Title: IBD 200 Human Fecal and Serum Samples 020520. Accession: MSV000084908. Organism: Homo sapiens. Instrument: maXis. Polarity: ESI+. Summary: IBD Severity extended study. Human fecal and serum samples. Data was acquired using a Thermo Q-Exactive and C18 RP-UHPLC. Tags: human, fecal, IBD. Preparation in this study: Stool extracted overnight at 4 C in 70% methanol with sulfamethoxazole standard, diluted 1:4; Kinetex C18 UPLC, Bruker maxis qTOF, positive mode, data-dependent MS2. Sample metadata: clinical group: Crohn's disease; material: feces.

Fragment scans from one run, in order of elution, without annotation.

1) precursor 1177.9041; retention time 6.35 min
357.2786 100
785.5925 88
786.6014 38
375.2891 31
358.2849 24
787.5951 19
783.5660 14
768.5895 9
339.2736 9
376.2917 7
767.5912 7
393.2956 6
359.2862 6
784.5776 6

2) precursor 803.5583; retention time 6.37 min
413.2670 100
415.2822 77
414.2689 29
416.2821 14
357.2755 5
197.0816 3
433.2910 3
417.3032 3
342.1313 3
353.1729 3
373.2713 3
85.0292 3
267.1190 3
801.3867 2

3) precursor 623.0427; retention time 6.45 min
540.0064 100
477.9900 37
558.0166 33
475.9933 19
393.9684 18
455.9902 15
541.0079 12
415.9738 12
331.9544 11
413.9757 11
351.9609 6
478.9847 6
289.9427 6

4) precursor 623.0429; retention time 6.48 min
623.0336 100
540.0067 90
477.9889 34
558.0173 30
475.9951 18
393.9707 18
455.9868 17
415.9714 15
331.9546 10
541.0063 10
413.9774 9
289.9458 7
351.9613 6
291.9388 5

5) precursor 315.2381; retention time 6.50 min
109.0652 100
97.0652 95
123.0819 18
81.0717 11
110.0682 10
79.0540 10
119.0863 10
131.0867 10
105.0714 9
133.1013 8
67.0561 7
173.1365 7
93.0722 6
145.1067 6

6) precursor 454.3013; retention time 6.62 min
313.2744 100
314.2759 19
282.2794 11
111.0824 9
123.1184 9
85.1007 8
109.1013 7
155.0099 7
239.2371 6
85.0276 5
283.2846 5
81.0703 5
98.9840 4
65.0399 4

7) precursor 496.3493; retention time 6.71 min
184.0739 100
104.1075 37
125.0006 10
86.0968 8
313.2728 6
185.0778 6
478.3308 6
166.0625 4
105.1123 3

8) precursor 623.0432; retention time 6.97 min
540.0054 100
477.9883 33
558.0162 33
475.9939 18
393.9712 16
455.9884 15
413.9758 13
415.9722 12
541.0059 11
331.9529 9
289.9443 9
559.0189 7
351.9648 6
457.9845 5

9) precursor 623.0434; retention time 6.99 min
540.0052 100
477.9897 35
558.0159 33
475.9952 20
393.9723 18
415.9737 15
455.9866 13
541.0119 12
413.9823 10
331.9554 10
351.9622 7
289.9459 7
478.9856 5
269.9342 5

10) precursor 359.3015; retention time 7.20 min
135.1172 100
95.0873 97
121.1019 83
107.0866 69
109.1018 65
149.1338 54
93.0704 54
81.0709 52
119.0867 41
133.1013 34
163.1491 33
79.0551 28
175.1476 23
147.1179 22

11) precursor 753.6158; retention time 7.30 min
359.2950 100
360.2986 28
341.2846 18
323.2739 10
195.1386 10
149.1329 9
249.1859 8
163.1487 7
177.1647 7
209.1547 7
263.2020 6
135.1172 6
342.2881 5
223.1700 4

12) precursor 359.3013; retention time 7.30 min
135.1176 100
107.0864 61
121.1019 59
95.0862 57
149.1325 53
109.1019 49
93.0702 36
81.0709 35
163.1488 29
133.1020 25
119.0862 24
105.0701 20
147.1179 18
159.1173 18

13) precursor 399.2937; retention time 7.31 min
135.1177 100
149.1332 60
95.0869 55
121.1026 49
163.1479 46
93.0708 44
109.1016 41
107.0854 36
187.1505 28
147.1161 27
161.1323 26
359.2946 25
195.1391 24
249.1820 22

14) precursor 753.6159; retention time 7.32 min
359.2951 100
360.2989 27
341.2850 18
323.2739 11
149.1328 9
195.1391 9
249.1859 8
263.2019 7
163.1485 6
209.1543 6
135.1174 6
342.2873 5
177.1642 5
245.2274 4

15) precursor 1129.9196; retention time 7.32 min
359.2953 100
360.2984 25
753.6023 10
341.2845 9
735.5917 6
754.6066 5
361.3025 3
736.5946 3
717.5847 2

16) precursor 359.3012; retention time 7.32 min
135.1173 100
107.0864 87
121.1015 73
109.1018 72
95.0866 70
149.1328 55
81.0709 51
93.0708 47
163.1486 32
133.1010 30
119.0867 30
105.0700 25
147.1174 21
159.1177 21

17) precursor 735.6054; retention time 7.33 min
359.2947 100
360.3006 29
323.2755 23
341.2865 16
195.1361 14
149.1310 14
133.0868 10
121.1027 9
249.1853 9
163.1500 9
151.1133 8
89.0627 7
209.1543 7
263.2073 7

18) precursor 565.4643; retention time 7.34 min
359.2944 100
360.2976 19
163.1478 15
121.1015 14
341.2819 13
263.2002 13
324.2795 10
177.1646 9
135.1189 9
151.1455 8
323.2744 8
237.1913 8
195.1373 7
219.1747 7

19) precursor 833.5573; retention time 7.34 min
457.2448 100
459.2451 36
80.9489 32
458.2492 20
82.9464 12
460.2473 9
451.2808 5
181.0860 5
791.5474 4
197.0791 4
133.0849 4
397.1968 4
123.0411 4
432.1901 4

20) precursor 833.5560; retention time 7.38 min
457.2441 100
458.2528 22
459.2455 22
460.2425 16
80.9477 14
166.0899 12
133.0869 9
558.2413 8
164.0816 7
367.1785 7
792.5557 6
831.5056 6

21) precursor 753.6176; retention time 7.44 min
359.2949 100
360.2936 24
133.0890 24
357.2811 20
751.4760 16
323.2706 15
277.2226 12
339.2680 12
167.1068 11
89.0600 10
195.1401 10
358.2894 10
149.1340 9
195.0606 9

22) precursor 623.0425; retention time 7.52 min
323.2562 100
324.2599 22
325.2619 3
540.0046 2

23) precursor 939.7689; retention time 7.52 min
639.4877 100
640.4915 41
345.2379 39
641.4942 9
357.2311 7
339.2255 3

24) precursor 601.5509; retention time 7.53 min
265.2532 100
283.2633 87
247.2430 69
266.2567 24
284.2666 20
149.1333 19
139.1122 17
135.1174 17
181.1589 17
167.1438 16
153.1277 16
163.1504 14
185.1545 13
125.0972 13

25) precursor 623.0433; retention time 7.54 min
323.2570 100
324.2588 17
540.0106 6

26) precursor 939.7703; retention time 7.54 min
639.4857 100
345.2391 39
640.4915 36
641.4954 6
339.2236 6
357.2351 4
346.2371 4
375.2393 3
311.1404 3
168.1145 2
358.2354 2
639.4009 2
323.2567 2
376.2442 2

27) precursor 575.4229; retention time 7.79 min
137.0583 100
123.0440 76
181.0878 52
279.1598 45

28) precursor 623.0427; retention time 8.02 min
540.0063 100
477.9870 36
558.0167 35
455.9864 19
393.9728 14
415.9735 14
331.9523 12
413.9798 12
475.9955 11
541.0135 9
351.9602 7
269.9360 7
395.9702 5
559.0215 5

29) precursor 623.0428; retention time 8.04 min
540.0076 100
477.9899 37
558.0164 26
475.9918 21
415.9723 15
455.9872 15
393.9709 15
541.0085 12
413.9790 11
331.9571 11
457.9858 8
351.9620 8
478.9925 6
373.9691 6

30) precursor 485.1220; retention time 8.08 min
483.2607 100
297.1294 67
237.1121 62
483.2253 61
121.0620 59
215.1832 57
225.1110 54
482.3638 51

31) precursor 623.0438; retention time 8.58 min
540.0045 100
477.9903 34
558.0182 24
475.9920 15
541.0081 15
393.9699 14
455.9915 11
415.9745 9
331.9585 7
413.9780 7
351.9637 7
289.9463 5
457.9767 5

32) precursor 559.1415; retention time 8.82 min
123.0412 100
557.4119 66
295.1472 62
151.0725 60
158.9639 49
197.0779 45
225.0767 42
196.0987 40
82.9469 39
216.9260 39
311.2910 39

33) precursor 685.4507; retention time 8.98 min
239.1049 100
137.0595 96
123.0427 82
253.1093 81
251.1230 77
683.3123 71
164.0811 62
323.1786 62
216.9193 56
193.0842 52
341.1592 52
191.1096 50
235.0981 48
305.2160 48

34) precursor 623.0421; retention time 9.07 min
540.0086 100
558.0169 37
477.9922 34
455.9851 20
475.9953 17
393.9685 15
331.9512 12
415.9702 11
541.0142 10
413.9780 10
351.9576 9
289.9444 7
457.9830 7

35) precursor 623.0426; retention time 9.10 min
540.0058 100
477.9919 38
558.0176 31
475.9923 20
393.9694 17
455.9902 15
413.9791 12
541.0076 12
415.9683 9
478.9914 7
391.9792 5
351.9613 5
331.9534 5
457.9820 5

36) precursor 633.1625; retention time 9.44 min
226.9501 100
362.8443 74
439.1923 73
279.1601 70
307.1497 64
571.5431 60
469.2573 59
404.7420 58
293.1798 57
197.0785 57
490.2411 51

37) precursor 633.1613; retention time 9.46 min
226.9529 100
209.0793 44
631.5126 24
477.3824 22
629.5049 22
226.8823 21
123.0414 21
211.0903 20
250.1082 20
294.9416 19

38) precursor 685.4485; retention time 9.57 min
216.9244 100
253.1075 64
137.0582 62
226.9535 50
200.9530 37
107.0478 35
128.9554 35
195.1009 33
123.0419 33
225.0759 31
239.1257 31
211.0999 29
485.2300 29
166.0598 27

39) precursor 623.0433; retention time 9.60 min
540.0056 100
477.9924 47
558.0170 34
475.9943 23
455.9883 21
393.9741 21
415.9750 14
413.9774 11
541.0112 10
331.9493 8
289.9452 7
457.9877 7
559.0226 6
373.9632 6

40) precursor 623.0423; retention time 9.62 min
540.0059 100
477.9854 37
558.0183 33
475.9935 31
455.9869 24
393.9721 22
413.9780 17
415.9695 13
541.0126 12
331.9480 11
457.9845 8
248.9817 7
351.9616 7
226.9523 7

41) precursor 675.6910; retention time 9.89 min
338.3435 100
321.3167 33
339.3447 23
303.3051 14
97.1021 8
149.1334 6
114.0933 6
322.3180 6
135.1189 6
304.3095 5
240.2356 5
128.1079 5
121.1014 5
111.1188 5

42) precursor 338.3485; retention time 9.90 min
69.0707 100
83.0864 100
97.1018 80
95.0864 68
135.1175 60
93.0708 57
97.0657 51
100.0765 50
81.0705 50
121.1014 48
107.0861 45
79.0548 37
114.0918 33
109.1018 32

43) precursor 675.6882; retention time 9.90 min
338.3426 100
339.3465 26
321.3156 23
303.3057 14
97.1025 6
135.1171 5
111.1172 5
114.0927 4
322.3172 4
121.1015 4
83.0859 4
149.1341 4
128.1080 3
142.1229 3

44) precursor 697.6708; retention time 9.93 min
360.3234 100
361.3275 47
123.0423 17
226.9520 15
237.1105 14
181.0876 8
218.9168 8
695.3656 7
233.1116 7
251.1306 6
362.3360 6
265.1048 6
195.0994 6
639.4529 6

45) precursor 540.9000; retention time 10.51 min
200.9513 100
336.9232 33
539.2709 27
237.1106 26
197.0777 14
158.9648 13
209.0825 13
295.1530 13
137.0587 11
538.2544 8
235.1297 8
269.1350 7
251.1284 7
277.1390 6

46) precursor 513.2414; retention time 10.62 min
123.0419 100
184.8913 46
90.9777 40
137.0574 36
209.0779 32
175.0338 30
80.9487 29
197.0789 29
237.1105 29
181.0842 28
216.9235 27
283.2624 27
211.0942 25
256.2621 23

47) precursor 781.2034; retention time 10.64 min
226.9516 100
123.0412 59
216.9221 36
121.0641 36
237.1097 34
267.1268 28
209.0787 27
158.9644 25
193.0825 24
223.0985 21
243.9467 20
151.0352 20
179.0695 19
200.9515 19

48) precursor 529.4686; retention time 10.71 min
158.9642 100
200.9537 63
90.9781 51
123.0437 41
197.0788 32
137.0583 30
121.0640 27
179.0730 25
267.1204 24
226.9530 23
527.4467 23
237.1104 18
83.0641 18
221.0777 16

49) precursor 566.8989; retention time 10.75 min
226.9524 100
158.9647 43
90.9772 35
123.0422 20
253.1033 12
237.1062 12
193.0811 10
223.0950 10
164.0810 9
221.1177 9
295.1493 9
162.9978 8
227.9513 8
265.1028 8

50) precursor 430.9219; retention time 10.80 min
90.9777 100
158.9637 40
226.9536 12
123.0409 8
428.3062 6
132.9901 6
83.0617 5
209.0809 5
429.3163 5

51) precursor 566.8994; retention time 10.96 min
226.9527 100
158.9650 52
90.9772 14
193.0863 13
310.3068 10
251.1277 10
83.0614 10
179.0700 10
282.2763 10
253.1442 9
311.1466 8
227.9543 8
235.1282 8
197.0793 8

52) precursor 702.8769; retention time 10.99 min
226.9534 100
200.9514 14
362.9252 13
227.9576 13
158.9671 9
137.0566 7
193.0852 7
383.1703 6
641.5857 6
307.1124 6
123.0431 5
167.0973 5
379.1673 5
311.1399 5

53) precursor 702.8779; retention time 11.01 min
226.9524 100
158.9651 20
362.9256 20
123.0412 13
216.9234 12
90.9772 12
197.0779 9
295.1526 7
181.0814 7
228.9590 7
336.9287 6
137.0567 6
430.9165 6
321.1310 6

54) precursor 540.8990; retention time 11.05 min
200.9532 100
336.9261 18
237.1105 17
181.0835 14
539.2843 12
539.2477 11
121.0632 10
311.1464 10
123.0446 7
267.1199 7
253.1095 7
538.2556 7
209.0767 6
179.1079 6

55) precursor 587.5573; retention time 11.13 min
216.9244 100
200.9535 66
123.0412 58
158.9664 51
197.0799 50
190.9242 38
351.1747 34
457.2479 34
164.0791 33
226.9465 32
585.6044 32
64.9796 29
585.5327 29
194.0884 29

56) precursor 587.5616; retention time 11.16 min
226.9491 100
216.9231 90
200.9510 83
158.9645 82
585.3002 59
137.0574 51
209.0778 49
271.1138 47
190.9249 46
223.0924 44
237.1101 42
123.0417 41
162.9987 39
179.0696 38

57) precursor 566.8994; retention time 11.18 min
226.9519 100
158.9633 59
90.9777 36
310.3072 18
123.0391 13
197.0800 12
251.0903 9
237.1093 9
362.9286 8
379.2151 8
223.0921 7
282.2787 7
275.1611 7
179.0718 7

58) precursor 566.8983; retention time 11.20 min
226.9520 100
158.9660 89
90.9773 31
137.0593 17
282.2834 16
209.0791 13
123.0439 12
221.1163 12
251.1241 12
284.2973 10
379.1755 10
237.1141 9
179.0685 9
300.3213 9

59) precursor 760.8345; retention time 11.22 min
226.9514 100
352.8951 37
216.9246 36
420.8824 24
362.9243 17
200.9538 16
488.8766 12
158.9658 11
430.9100 10
123.0442 10
757.3604 9
757.5730 8
181.0887 8
757.6367 7

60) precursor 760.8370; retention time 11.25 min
226.9526 100
216.9243 37
420.8851 26
218.9210 25
352.8977 18
200.9556 15
237.1102 15
362.9247 13
757.3932 12
211.1010 12
123.0416 11
90.9762 10
425.2145 10
757.5905 9

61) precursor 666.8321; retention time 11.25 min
226.9515 100
362.9270 23
253.1395 13
663.4689 13
325.1646 11
197.0798 11
200.9541 10
216.9225 9
237.1066 9
137.0573 8
326.8993 8
311.1539 7
321.2201 7
195.0975 7

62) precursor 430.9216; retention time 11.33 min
90.9775 100
158.9649 54
226.9502 16
123.0444 6
319.1914 5
103.0141 5
179.0717 5
179.1026 5
162.9981 5
83.0608 5
161.0154 4
137.0639 4
62.9831 4
375.1827 4

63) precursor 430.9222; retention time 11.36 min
90.9770 100
158.9649 61
226.9536 23
429.3191 10
227.0278 7
209.0772 7
197.0777 6
83.0582 5
80.9466 4
297.1336 4
95.0872 4
123.0421 4
124.0470 4
307.1582 4

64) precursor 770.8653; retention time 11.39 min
226.9523 100
362.9247 30
430.9091 18
294.9408 11
90.9761 11
309.1334 10
311.0110 9
200.9525 9
311.1473 9
216.9213 8
367.1714 8
265.0971 8
264.9279 8
767.7147 7

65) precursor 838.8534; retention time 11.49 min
226.9525 100
430.9130 68
362.9300 62
294.9434 15
200.9505 12
243.9427 12
498.8987 12
216.9245 11
193.0824 8
164.0763 8
369.1763 8
378.9139 8
267.1095 8
566.8912 8

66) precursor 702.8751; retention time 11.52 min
226.9530 100
362.9283 27
158.9650 14
699.6239 7
430.9153 6
227.9559 6
90.9777 5
237.1126 4
123.0413 4
701.3550 4
363.9277 4
216.9224 4
255.1238 4
294.9438 4

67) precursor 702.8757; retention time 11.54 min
226.9525 100
362.9239 17
158.9645 12
430.9104 11
294.9368 10
200.9544 10
123.0421 9
237.1091 8
137.0615 7
255.1221 7
181.0843 6
216.9193 5
228.9534 5
699.5804 5

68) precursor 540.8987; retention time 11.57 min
200.9519 100
336.9288 30
123.0418 17
539.2808 16
209.0772 10
83.0624 9
195.0992 9
237.1109 7
538.2637 7
295.1524 7
193.0861 6
181.0834 6
197.0777 6
221.1140 6

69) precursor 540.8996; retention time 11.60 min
200.9530 100
123.0419 17
256.2619 17
195.1015 15
64.9772 13
239.0886 13
209.0782 12
137.0563 11
197.0779 11
195.0556 11
90.9778 11
132.9891 11
237.1086 10
205.0453 8

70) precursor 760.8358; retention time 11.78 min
226.9515 100
352.8980 39
216.9227 26
218.9191 23
354.8924 16
362.9257 16
420.8813 15
237.1085 14
158.9647 14
90.9772 14
239.1269 12
200.9526 10
336.9229 9
137.0585 9

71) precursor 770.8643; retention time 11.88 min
226.9524 100
430.9125 25
362.9233 24
90.9783 13
295.1541 13
123.0414 12
437.1982 11
253.1016 11
216.9176 8
367.1785 8
200.9540 8
158.9661 8
409.2451 6
767.4412 6

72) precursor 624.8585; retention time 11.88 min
622.0283 100
540.0065 13
623.0302 12
226.9518 11
216.9227 7
558.0147 5
158.9663 4
123.0425 4
477.9959 3
218.9204 3
393.9717 2

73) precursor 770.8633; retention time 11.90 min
226.9522 100
362.9272 26
430.9108 17
90.9761 14
158.9648 13
294.9415 11
200.9520 10
209.0799 9
216.9250 7
193.0795 6
237.1107 6
295.1536 5
195.0992 5
221.1163 5

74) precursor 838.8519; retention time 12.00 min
226.9531 100
362.9278 72
430.9142 70
498.8995 17
200.9525 13
294.9420 12
336.9257 12
431.9236 10
352.8966 10
566.8862 9
227.9657 9
499.1106 8
158.9649 8
298.9712 8

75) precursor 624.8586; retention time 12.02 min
622.0276 100
623.0347 19
540.0068 11
226.9523 10
216.9211 5
158.9659 4
475.9989 3
123.0421 3
393.9698 3
200.9543 2
455.9965 2
331.9561 2
558.0157 2
237.1092 2

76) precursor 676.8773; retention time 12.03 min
200.9532 100
336.9289 43
226.9512 28
216.9255 13
197.0791 10
123.0408 10
218.9253 10
211.0951 9
357.1534 8
613.5662 8
272.9685 7
195.1020 7
158.9648 6
268.9430 6

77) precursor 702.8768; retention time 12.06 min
226.9526 100
158.9648 19
362.9251 18
90.9781 13
200.9535 7
175.0355 6
179.0693 6
294.9381 6
123.0427 6
216.9196 5
699.6104 5
311.1427 5
283.1111 4
197.0763 4

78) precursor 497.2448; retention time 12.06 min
90.9774 100
226.9519 72
158.9650 60
123.0407 26
179.0712 15
237.1051 13
195.0977 11
181.0843 11
192.0727 10
223.0890 10
295.1553 10
103.0148 9
318.7910 8
363.7926 8

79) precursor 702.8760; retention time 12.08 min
226.9522 100
362.9273 24
158.9650 13
227.9562 9
90.9775 7
123.0424 7
699.5797 5
699.6453 4
294.9380 4
200.9514 4
430.9176 4
253.1319 4
137.0585 4
103.0137 4

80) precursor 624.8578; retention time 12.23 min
622.0285 100
623.0310 15
540.0056 11
226.9512 10
216.9253 5
477.9873 5
200.9519 4
158.9640 3
558.0212 3
331.9535 2

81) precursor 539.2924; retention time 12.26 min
200.9523 100
123.0433 21
537.2549 18
237.1070 16
311.2976 16
256.2632 14
64.9781 14
249.1089 11
90.9765 11
223.0917 10
137.0580 10
226.9496 10
251.1290 9
235.1335 9

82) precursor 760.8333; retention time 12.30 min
226.9533 100
216.9245 35
352.8987 34
158.9634 24
420.8856 20
200.9535 19
362.9256 16
430.9166 14
422.8862 12
237.1120 12
181.0826 12
197.0787 11
354.8928 10
253.1038 9

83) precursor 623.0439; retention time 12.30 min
540.0043 100
226.9523 52
216.9226 48
558.0191 42
158.9650 38
415.9747 27
200.9519 24
475.9915 19
90.9769 16
477.9979 14
123.0432 14
413.9797 14
455.9932 13
197.0810 12

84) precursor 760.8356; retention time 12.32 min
226.9536 100
216.9224 38
352.9013 27
420.8852 24
362.9273 23
123.0429 21
158.9644 19
200.9533 15
430.9148 13
284.9099 10
218.9196 10
757.3986 8
323.1477 7
336.9272 7

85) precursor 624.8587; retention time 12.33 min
622.0280 100
623.0317 16
226.9512 13
540.0058 12
158.9637 5
216.9218 5
477.9887 4
558.0190 3
415.9760 2
200.9552 2
393.9698 2
541.0060 2

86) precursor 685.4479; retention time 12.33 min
685.4382 100
226.9549 46
216.9241 42
218.9193 19
123.0427 17
683.6300 17
158.9657 15
195.0983 11
253.1081 8
200.9556 7
291.1602 7
179.0681 6
219.1043 6
251.1252 6

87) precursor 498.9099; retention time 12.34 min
226.9521 100
158.9646 47
90.9783 18
123.0423 12
227.9550 7
497.2373 5
497.2744 5
197.0803 4
295.1498 4
237.1145 3
175.0349 3
223.0933 3
309.1307 3
362.9265 3

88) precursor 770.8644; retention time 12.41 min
226.9520 100
430.9154 23
362.9230 21
294.9382 10
227.9553 9
137.0584 8
158.9632 8
123.0428 8
193.0833 7
768.7396 7
216.9265 7
214.9486 5
713.5988 5
767.7274 5

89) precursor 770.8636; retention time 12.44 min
226.9524 100
362.9241 32
200.9536 16
430.9176 16
294.9376 14
123.0406 14
158.9639 7
253.1391 6
195.0977 6
363.9259 5
235.1344 5
768.7231 5
90.9783 5
298.9722 5

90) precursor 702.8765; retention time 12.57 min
226.9518 100
158.9661 23
362.9258 12
430.9136 8
90.9778 7
200.9489 6
227.9560 5
237.1109 4
123.0404 3
163.0730 3
195.0985 3
216.9242 3
294.9323 3
699.5945 3

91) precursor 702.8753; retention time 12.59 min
226.9523 100
158.9644 14
362.9233 13
294.9391 12
90.9772 8
123.0432 8
237.1088 5
430.9126 5
197.0779 4
311.1492 4
699.6062 3
227.9564 3
191.0680 3
249.1153 3
